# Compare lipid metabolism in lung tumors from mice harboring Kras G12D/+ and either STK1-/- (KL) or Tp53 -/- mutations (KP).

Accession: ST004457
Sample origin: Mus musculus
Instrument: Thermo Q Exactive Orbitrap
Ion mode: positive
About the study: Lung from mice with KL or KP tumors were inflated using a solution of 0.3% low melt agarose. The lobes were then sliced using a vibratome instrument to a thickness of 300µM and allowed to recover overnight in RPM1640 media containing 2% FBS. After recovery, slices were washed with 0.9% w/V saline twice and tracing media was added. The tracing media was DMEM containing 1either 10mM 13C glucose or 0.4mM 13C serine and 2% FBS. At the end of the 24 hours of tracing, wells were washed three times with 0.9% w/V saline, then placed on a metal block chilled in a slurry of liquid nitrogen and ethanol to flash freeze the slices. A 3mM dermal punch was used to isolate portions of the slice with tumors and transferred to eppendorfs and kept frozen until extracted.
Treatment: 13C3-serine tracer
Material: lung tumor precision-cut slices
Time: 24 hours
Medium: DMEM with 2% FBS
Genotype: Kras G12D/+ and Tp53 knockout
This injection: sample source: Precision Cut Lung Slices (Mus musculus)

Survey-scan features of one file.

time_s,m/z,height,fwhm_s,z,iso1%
752,1567.232,6.0e5,3,-,-
752,804.574,5.9e5,7,-,-
752,887.684,5.6e5,4,-,-
752,841.701,5.3e5,13,-,-
753,767.686,5.2e6,13,1,62
753,821.624,2.1e6,6,-,-
753,826.676,1.6e6,5,-,-
753,858.598,8.7e5,4,1,60
753,1462.160,1.6e6,6,1,83
753,970.719,1.4e6,5,1,48
753,837.547,7.3e5,6,-,-
753,777.719,6.3e5,5,-,-
753,754.536,6.0e5,7,-,-
753,860.806,5.7e5,7,-,-
754,730.540,4.2e6,6,1,51
754,1470.088,2.8e6,4,1,75
754,778.625,2.7e6,6,-,-
754,1481.170,2.1e6,9,1,68
754,1446.087,1.6e6,6,1,113
754,1495.188,8.4e5,5,-,-
754,770.696,7.9e5,12,-,-
754,905.818,2.3e6,21,-,-
754,1512.136,1.4e6,8,-,-
754,1515.196,5.6e5,3,-,-
755,1464.172,2.9e6,7,1,78
755,1422.125,2.7e6,5,1,83
755,1420.111,2.1e6,4,1,69
755,862.785,1.8e6,13,-,-
755,1496.103,1.4e6,5,1,68
755,758.605,1.3e6,7,-,-
755,779.578,1.1e6,7,-,-
755,1429.081,8.2e5,6,-,-
755,863.684,7.6e5,5,1,74
755,818.589,7.4e5,6,-,-
755,822.628,6.7e5,5,-,-
755,802.728,6.4e5,7,-,-
755,836.810,6.2e5,6,-,-
755,799.659,5.4e5,7,-,-
755,828.641,1.1e6,5,-,-
755,1426.064,9.8e5,4,1,90
